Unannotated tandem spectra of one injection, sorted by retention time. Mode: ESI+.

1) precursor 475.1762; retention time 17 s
{"mz": [87.0550,127.0386,133.0582,134.0435,148.0592,163.0500,174.9595,178.0334,231.0054,247.0191,250.9800,261.0008,261.0183,269.0540,278.0377,287.0657,295.0561,297.0517,308.0054,339.0053,346.0398,416.9756], "rel": [10,5,100,17,8,6,4,9,7,5,8,4,4,4,5,22,8,5,4,5,5,8]}

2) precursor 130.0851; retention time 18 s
{"mz": [84.0409,84.0786,110.0096,124.9903,130.0844], "rel": [7,40,8,4,100]}

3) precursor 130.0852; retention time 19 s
{"mz": [84.0766,88.9492,101.1062,112.0848,116.0477,125.9577,130.0876], "rel": [28,13,13,13,8,10,100]}

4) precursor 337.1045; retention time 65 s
{"mz": [168.9781,220.0011,224.0235,232.9822,269.9119,272.9082,286.9110,291.1267,291.9323,303.2012,317.1994,326.0187,328.8562,337.1010], "rel": [10,12,12,8,8,8,14,11,6,14,11,16,8,100]}

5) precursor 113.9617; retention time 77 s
{"mz": [90.9336,109.9533,110.5019,113.9618], "rel": [6,5,11,100]}

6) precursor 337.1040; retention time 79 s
{"mz": [87.0457,124.0854,157.1342,188.9834,205.0500,218.8697,230.8630,258.9760,262.9500,269.8792,278.8948,299.0849,310.3777,321.9404,337.1037], "rel": [9,10,8,6,10,12,6,11,12,10,6,9,9,12,100]}

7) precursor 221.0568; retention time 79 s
{"mz": [108.0660,116.9705,135.9855,143.0657,156.9915,175.0408,179.9787,185.0806,186.0867,194.9167,196.9242,203.0322,207.0121,217.0987,221.0607], "rel": [11,9,15,10,15,8,10,10,38,14,13,9,12,9,100]}

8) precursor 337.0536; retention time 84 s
{"mz": [140.9831,177.0181,185.9787,197.9115,223.0095,228.9842,255.0541,260.9261,291.9388,307.8701,310.0241,328.9345,332.8759,334.3736,337.0525], "rel": [47,35,15,17,33,33,20,28,26,35,19,26,20,40,100]}

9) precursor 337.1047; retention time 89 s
{"mz": [195.1846,203.0586,234.0310,251.9417,274.0613,280.9363,288.9620,295.1965,302.9294,304.9672,308.1811,310.9279,322.9822,326.9589,335.2115,337.1021], "rel": [10,9,7,12,11,12,20,12,7,17,9,12,9,10,13,100]}

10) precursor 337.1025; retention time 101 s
{"mz": [134.9997,146.0116,164.9257,174.1483,242.1019,268.0539,274.0385,275.9726,289.0488,290.6790,308.8503,316.1392,319.0219,319.0791,320.9972,321.2301,325.0537,326.1043,331.8316,335.0447,335.1305,337.0987], "rel": [13,16,14,10,10,17,14,10,11,16,11,11,13,11,13,13,12,10,11,11,11,100]}

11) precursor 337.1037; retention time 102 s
{"mz": [132.9822,149.0587,173.0176,191.9891,205.0767,207.0045,209.7756,225.1134,226.0246,268.8808,277.0391,278.9160,279.0146,297.0035,300.2179,317.0542,330.0704,331.9391,337.1030], "rel": [6,11,13,12,12,10,8,12,7,10,11,12,10,12,6,13,7,10,100]}

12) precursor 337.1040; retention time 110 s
{"mz": [105.0334,145.0506,147.0509,175.9529,194.9900,197.8669,222.9376,235.1273,241.0757,266.0442,272.0420,275.0545,286.8896,293.0685,293.9212,313.0996,319.0469,323.0146,326.0727,335.1516,335.3163,337.1054], "rel": [8,6,14,9,11,8,8,7,7,33,6,8,10,8,8,8,9,8,10,8,8,100]}

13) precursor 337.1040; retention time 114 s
{"mz": [153.9558,223.1074,229.0735,232.9854,236.8816,247.0729,253.9761,257.8495,259.9823,262.9982,266.0512,305.0809,308.9110,314.9084,330.9048,331.2103,334.7685,337.1033], "rel": [4,7,8,6,6,10,11,12,5,6,11,6,13,7,6,8,9,100]}

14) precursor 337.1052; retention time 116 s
{"mz": [147.0441,149.0581,154.9344,155.0458,191.9125,212.0348,217.0479,243.0290,257.2640,273.8875,278.9658,284.8704,288.8614,288.9225,289.0286,291.0010,293.0746,301.0703,313.9239,315.1539,315.3644,337.1024], "rel": [10,24,10,12,11,14,11,13,15,9,12,12,16,14,11,16,13,10,10,10,16,100]}

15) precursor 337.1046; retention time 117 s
{"mz": [118.9420,149.0608,176.9424,176.9984,177.0523,179.9649,190.9433,206.9262,209.9669,218.0395,233.0333,243.0273,250.3041,268.9412,268.9918,289.9784,295.1858,300.9161,303.2297,311.9160,313.0411,337.1006], "rel": [12,9,9,15,16,10,11,9,10,10,10,16,13,15,13,9,9,10,10,13,15,100]}

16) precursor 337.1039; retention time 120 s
{"mz": [105.0334,145.0229,178.8917,191.0209,195.0098,203.8600,209.9451,213.1032,214.9054,239.0672,242.9240,243.2122,284.9292,287.9598,295.1941,303.9171,311.9190,335.3162,337.1027], "rel": [9,6,9,10,8,6,7,12,16,8,12,17,11,8,8,5,9,6,100]}

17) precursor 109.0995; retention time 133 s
{"mz": [81.0700,87.0019,96.0102,96.9966,109.0997], "rel": [8,38,15,8,100]}

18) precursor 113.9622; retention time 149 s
{"mz": [90.9449,113.9628], "rel": [35,100]}

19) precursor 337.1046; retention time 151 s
{"mz": [120.0824,132.9145,158.9231,184.9844,197.0196,225.8744,248.9779,252.8446,259.9485,262.8120,269.0489,270.8576,274.9591,282.9244,296.8988,304.0869,315.3808,318.6723,318.8796,333.0104,335.1401,337.1032], "rel": [9,12,8,12,7,13,7,8,9,7,8,10,9,12,7,8,9,6,6,6,6,100]}

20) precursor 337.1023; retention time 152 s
{"mz": [139.9933,200.9824,202.0290,202.1054,216.9250,230.8845,232.9105,233.9867,243.0416,247.2429,263.9990,266.0256,276.0579,292.0691,292.8932,310.9160,315.9348,322.1823,333.8671,337.1019], "rel": [10,11,12,7,11,7,11,16,16,8,14,14,17,12,16,9,8,9,12,100]}

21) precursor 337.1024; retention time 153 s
{"mz": [105.0316,142.0292,176.9641,205.0679,209.0748,231.9941,237.0492,254.0127,259.9543,266.8642,271.0373,276.9508,292.9926,298.8925,303.8285,319.0798,320.0146,320.9464,324.9272,328.0713,335.2207,337.1031], "rel": [12,8,9,10,9,15,10,8,13,8,13,12,9,8,9,9,8,12,10,10,8,100]}

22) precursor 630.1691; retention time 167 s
{"mz": [129.0526,147.0658,153.0159,177.0517,221.0064,303.0843,304.0895,341.0302,359.0456,377.0530,395.0635,419.0725,432.1689,465.1379,476.1169,476.4065,477.1178,479.1435,503.0985,504.0912,521.1011,630.1670], "rel": [11,15,32,20,9,100,50,9,18,18,8,10,8,23,29,8,12,9,9,12,11,18]}

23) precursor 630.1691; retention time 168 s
{"mz": [87.0427,146.0303,153.0238,177.0501,250.0400,285.0788,287.0459,301.0681,303.0808,304.0916,307.9974,309.1198,315.9326,325.0612,331.0606,331.1024,377.0153,449.1855,488.0920,565.0283,593.1697,611.2178], "rel": [13,13,26,24,13,14,22,23,100,22,12,16,16,27,13,13,16,19,12,12,11,12]}

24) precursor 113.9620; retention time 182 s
{"mz": [90.9465,100.9396,113.9620], "rel": [58,14,100]}

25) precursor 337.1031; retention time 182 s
{"mz": [144.9679,149.0562,173.0543,195.0123,200.9131,222.9426,229.0724,267.8695,267.9956,275.1246,284.7805,288.7662,297.8862,304.1542,305.0296,312.8146,320.1397,323.3857,326.9749,331.8856,333.0632,337.1055], "rel": [12,11,12,12,17,11,15,13,14,16,17,13,15,13,18,17,13,14,15,16,13,100]}

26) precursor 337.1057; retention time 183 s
{"mz": [167.9628,181.0094,184.1331,198.0699,206.8490,215.0238,219.0173,219.9324,224.0802,226.9628,255.1256,263.9044,267.1940,268.0753,275.0538,286.0591,289.8996,291.0997,307.8766,317.0779,328.9012,337.1011], "rel": [7,12,6,12,7,8,5,5,7,5,7,6,9,8,6,7,8,8,6,5,6,100]}

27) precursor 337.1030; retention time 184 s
{"mz": [118.9914,145.0015,208.9889,214.9092,226.0019,234.1151,239.1285,249.9296,253.0273,266.9921,268.1372,276.9081,284.9033,296.9430,297.0311,299.0862,311.1393,315.0864,318.6653,319.0707,321.0605,337.1041], "rel": [8,6,7,6,9,7,7,8,9,9,7,6,8,7,10,9,6,7,6,10,8,100]}

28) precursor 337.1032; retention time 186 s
{"mz": [89.0663,98.0657,177.0478,181.0414,194.9403,200.9487,202.9689,238.8765,263.9730,265.0172,275.0686,280.8870,284.9582,292.8411,298.0608,300.9760,302.0417,306.8993,308.3782,308.8915,335.1750,337.1016], "rel": [15,10,11,9,10,10,12,15,11,10,10,14,10,17,13,14,12,9,13,11,10,100]}

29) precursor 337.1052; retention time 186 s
{"mz": [140.0810,140.9893,152.0689,177.0594,185.0457,193.0004,202.1162,208.0197,210.8873,232.9623,251.9158,263.0301,265.0932,285.0989,285.9916,294.9014,296.9160,314.0534,315.8812,332.8276,335.1441,337.1056], "rel": [9,12,6,10,11,9,7,14,5,5,7,8,12,6,9,10,11,6,7,8,9,100]}

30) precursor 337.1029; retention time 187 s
{"mz": [175.1178,178.9950,214.9720,216.8873,217.0450,224.9488,229.0679,254.0013,265.1508,276.9392,278.9866,289.0000,300.0046,305.9456,307.9992,310.1134,313.2019,318.1291,324.0591,326.0613,335.1820,337.1049], "rel": [9,8,11,8,8,7,6,11,8,9,6,7,8,6,9,14,6,7,8,7,7,100]}

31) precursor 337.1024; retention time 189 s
{"mz": [95.0097,127.0365,129.0525,150.9346,167.9879,168.0958,170.0132,194.9606,198.0120,248.9785,252.1342,255.0801,279.9308,284.8527,287.0612,301.0605,305.1565,305.7250,309.9062,315.1106,318.9019,323.0644], "rel": [66,49,60,54,100,86,66,54,60,97,71,69,60,51,60,80,57,49,100,57,77,83]}

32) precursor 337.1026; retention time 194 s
{"mz": [141.0012,172.0531,172.9793,176.9734,177.0558,189.9813,202.1524,220.8943,222.0262,223.8687,234.9585,247.9822,251.0433,286.0883,288.9940,294.9766,296.9106,306.0574,314.1570,317.1378,326.0928,337.1037], "rel": [6,9,7,6,12,8,9,11,5,6,5,6,6,7,6,6,6,9,7,9,8,100]}

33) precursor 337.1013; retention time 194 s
{"mz": [98.9804,149.0964,156.9755,228.9295,232.0453,233.0653,233.1017,250.0297,255.0637,269.9582,270.9997,278.0931,278.8882,279.1532,296.8520,301.9729,305.1585,307.1117,313.2025,322.2990,332.4085,337.1051], "rel": [7,6,6,9,5,8,5,5,10,9,10,5,6,7,9,7,5,5,6,6,5,100]}

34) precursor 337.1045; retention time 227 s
{"mz": [162.0060,162.9047,190.9521,215.0058,237.0798,238.1297,239.0222,243.0389,254.9163,261.0470,283.0850,286.9176,290.0544,294.1174,300.0331,303.9416,305.0034,335.2439,337.1003], "rel": [15,10,12,14,10,10,12,9,6,11,6,10,7,11,8,5,14,6,100]}

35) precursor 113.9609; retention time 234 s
{"mz": [90.9455,100.0228,100.9409,111.0223,113.9632], "rel": [37,10,5,12,100]}

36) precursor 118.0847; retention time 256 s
{"mz": [95.5101,108.0060,115.4978,118.0859], "rel": [12,7,10,100]}

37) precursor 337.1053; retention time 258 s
{"mz": [97.9937,102.9659,138.9977,176.9324,178.9751,183.9994,190.1311,191.0248,195.1396,224.9904,227.1376,252.0285,271.0875,290.9442,291.0080,300.9750,303.8095,320.1081,321.8841,326.1312,331.1985,337.1042], "rel": [8,7,8,7,7,7,15,8,7,12,8,9,9,13,14,10,14,8,8,10,8,100]}

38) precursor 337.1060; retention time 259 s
{"mz": [105.0329,178.9934,186.8645,210.9641,213.9100,216.0503,221.9592,222.9002,225.9384,233.0433,235.9256,238.8878,267.9489,269.0281,286.7031,287.9485,292.9499,300.9570,314.0182,316.2041,325.8599,337.1060], "rel": [11,12,10,8,9,9,14,9,12,8,11,11,9,12,9,8,8,8,7,10,8,100]}

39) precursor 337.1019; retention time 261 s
{"mz": [82.9419,93.0687,143.0982,161.0046,169.0172,177.0398,190.9859,219.9723,228.9274,240.1151,250.9689,276.0858,279.0334,282.0602,293.9650,300.9805,315.0725,316.9176,323.1896,335.1829,337.1052], "rel": [9,8,12,12,7,12,6,4,7,7,6,7,7,5,7,9,7,7,6,6,100]}

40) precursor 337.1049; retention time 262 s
{"mz": [136.0704,158.9352,164.9182,204.9619,209.0309,212.0224,226.9784,236.8735,246.8969,246.9286,250.8430,270.9951,296.9543,306.3817,311.9508,313.0283,313.9823,315.9762,319.0352,331.1696,335.1841,337.1044], "rel": [8,7,7,9,7,9,7,7,7,7,9,11,8,11,7,11,9,10,7,8,7,100]}

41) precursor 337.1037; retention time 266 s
{"mz": [142.9964,147.0529,148.0057,162.8564,179.0952,186.9301,189.9974,198.9262,207.0867,231.8681,241.1134,254.0414,261.8587,274.2545,286.0463,294.8801,295.9243,305.9546,308.9526,315.0132,333.2931,337.1001], "rel": [16,16,15,11,17,9,10,13,11,17,12,10,16,9,12,9,9,12,13,10,9,100]}

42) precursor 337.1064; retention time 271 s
{"mz": [124.9369,138.0448,159.9637,176.9780,177.0553,179.0002,224.0536,228.9413,232.9476,239.0560,239.9597,244.9855,252.9542,256.1137,272.9097,276.9521,297.0614,301.9138,313.1982,321.8943], "rel": [51,51,56,74,37,42,44,37,74,44,37,77,88,93,100,47,49,63,53,28]}

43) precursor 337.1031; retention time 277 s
{"mz": [139.0075,183.0406,196.0802,204.0109,214.0098,219.0289,220.0095,244.9455,256.1084,263.9851,273.8886,274.9596,286.9548,287.0119,294.9016,303.9035,311.1469,320.9568,325.8171,331.3907,331.9118,337.1049], "rel": [7,9,8,11,9,6,6,8,7,9,8,13,8,8,10,11,9,17,7,10,6,100]}

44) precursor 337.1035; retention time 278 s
{"mz": [107.0815,136.0058,143.9883,157.9800,158.9983,180.0574,184.1361,185.9197,187.0001,203.9919,215.0596,262.8870,269.9684,291.8743,293.0484,295.9106,302.2957,304.0391,305.8976,308.8847,321.1934,337.1006], "rel": [10,9,11,10,22,11,18,12,15,9,11,11,13,12,11,10,12,13,11,17,11,100]}

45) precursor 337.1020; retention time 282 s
{"mz": [93.0683,113.9636,130.9829,132.9899,157.0250,181.9313,185.0245,218.0081,222.0018,252.2774,254.9304,260.9513,269.9210,275.0956,277.0650,289.9318,292.1107,297.0471,309.0268,321.2781,331.9265,337.1042], "rel": [8,10,9,9,7,9,9,15,11,15,8,12,8,9,12,9,11,11,8,8,9,100]}

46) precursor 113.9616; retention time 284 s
{"mz": [90.9460,95.9753,104.0025,108.9577,113.9618], "rel": [8,14,9,9,100]}

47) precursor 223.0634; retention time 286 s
{"mz": [86.9990,118.9981,147.0254,158.0552,174.1440,182.9467,199.9945,205.0800,207.0457,209.0063,210.0139,223.0613], "rel": [26,25,16,22,21,12,21,18,59,22,11,100]}

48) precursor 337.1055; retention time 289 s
{"mz": [133.9924,155.0120,159.0064,182.0050,202.9451,208.8724,211.9188,226.9621,238.9549,261.0220,268.9115,274.8765,287.0300,295.0348,300.9704,312.9724,314.1220,317.9670,318.3966,323.1833,331.1982,337.1056], "rel": [8,14,22,7,5,8,14,5,7,8,10,6,10,9,4,11,7,7,9,14,6,100]}

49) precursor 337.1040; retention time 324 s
{"mz": [95.0835,117.9913,133.9887,143.0846,143.9939,182.0503,184.9729,223.0844,225.0352,229.0076,233.0701,238.0237,259.9565,281.0257,286.9393,288.9370,289.0782,295.1902,301.9067,315.8957,335.1949,337.1003], "rel": [9,5,9,10,7,5,7,6,5,8,7,6,8,7,9,8,6,10,6,12,5,100]}

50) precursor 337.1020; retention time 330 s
{"mz": [80.9469,143.9899,177.9816,195.1350,200.0262,202.9479,212.9270,215.0587,222.9254,233.0276,238.0850,251.9779,252.8754,258.9435,270.9975,283.1560,308.9049,312.1858,313.2041,331.2188,334.7960,337.1030], "rel": [13,9,10,8,11,11,10,7,10,8,7,7,7,8,12,8,7,7,8,7,8,100]}

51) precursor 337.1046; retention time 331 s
{"mz": [96.0900,105.0286,113.0593,140.9936,194.9821,215.0580,227.0290,228.8562,235.9689,238.9529,256.0529,259.2134,268.8705,294.8934,295.9329,301.1379,313.0789,314.0207,315.8716,328.0334,330.3750,337.1004], "rel": [7,9,10,10,7,13,9,7,7,7,10,8,10,9,8,8,10,11,12,12,9,100]}

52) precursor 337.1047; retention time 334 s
{"mz": [117.9951,144.9780,158.9814,172.9958,192.8527,204.0213,206.1654,253.8698,281.1417,295.0638,308.0167,310.9554,316.1591,316.9363,317.3788,324.9602,325.8920,326.1082,328.9241,332.9033,334.9561,337.1048], "rel": [8,11,12,9,13,13,11,12,9,8,11,9,9,8,10,11,11,11,11,11,11,100]}

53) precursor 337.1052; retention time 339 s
{"mz": [117.9982,132.9857,145.0755,213.9185,254.9004,257.0089,257.1957,276.9587,277.9240,293.2053,296.0147,299.1566,301.1399,302.9569,309.1191,314.9539,322.8625,331.9091,337.1070], "rel": [7,6,6,8,8,8,6,5,8,6,6,5,5,7,10,6,7,9,100]}

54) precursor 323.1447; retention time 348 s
{"mz": [251.8303,261.0450,291.1932,323.1463], "rel": [5,9,5,100]}

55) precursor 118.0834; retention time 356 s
{"mz": [77.9335,104.9358,118.0853], "rel": [11,12,100]}

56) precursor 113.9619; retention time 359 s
{"mz": [75.0894,90.9460,90.9983,97.9857,100.9415,108.9574,113.9620], "rel": [9,54,11,11,15,16,100]}

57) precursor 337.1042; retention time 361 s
{"mz": [115.9608,170.0087,216.1263,216.9445,230.0288,234.9516,250.9344,252.0188,253.9798,271.0954,272.9957,273.0749,276.9276,277.0950,279.1924,289.0943,314.0539,324.9117,325.9492,333.1923,335.2246,337.1026], "rel": [11,12,14,9,10,8,16,14,9,9,14,8,12,9,8,11,9,11,10,10,18,100]}

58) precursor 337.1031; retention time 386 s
{"mz": [99.9862,123.0400,141.9959,181.1053,194.9744,224.9130,226.0135,235.9604,249.9974,250.9616,251.9947,260.9630,264.9639,269.9998,270.8673,275.2023,281.0279,297.1443,308.8833,310.9609,315.0123,337.1031], "rel": [10,10,8,5,5,8,12,7,12,9,10,19,5,11,9,8,11,10,10,5,7,100]}

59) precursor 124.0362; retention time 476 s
{"mz": [109.9428,115.9430,117.9161], "rel": [100,76,44]}

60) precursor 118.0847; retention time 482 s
{"mz": [107.5174,118.0845], "rel": [13,100]}

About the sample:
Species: Citrus sinensis
Instrument: maXis 4G
This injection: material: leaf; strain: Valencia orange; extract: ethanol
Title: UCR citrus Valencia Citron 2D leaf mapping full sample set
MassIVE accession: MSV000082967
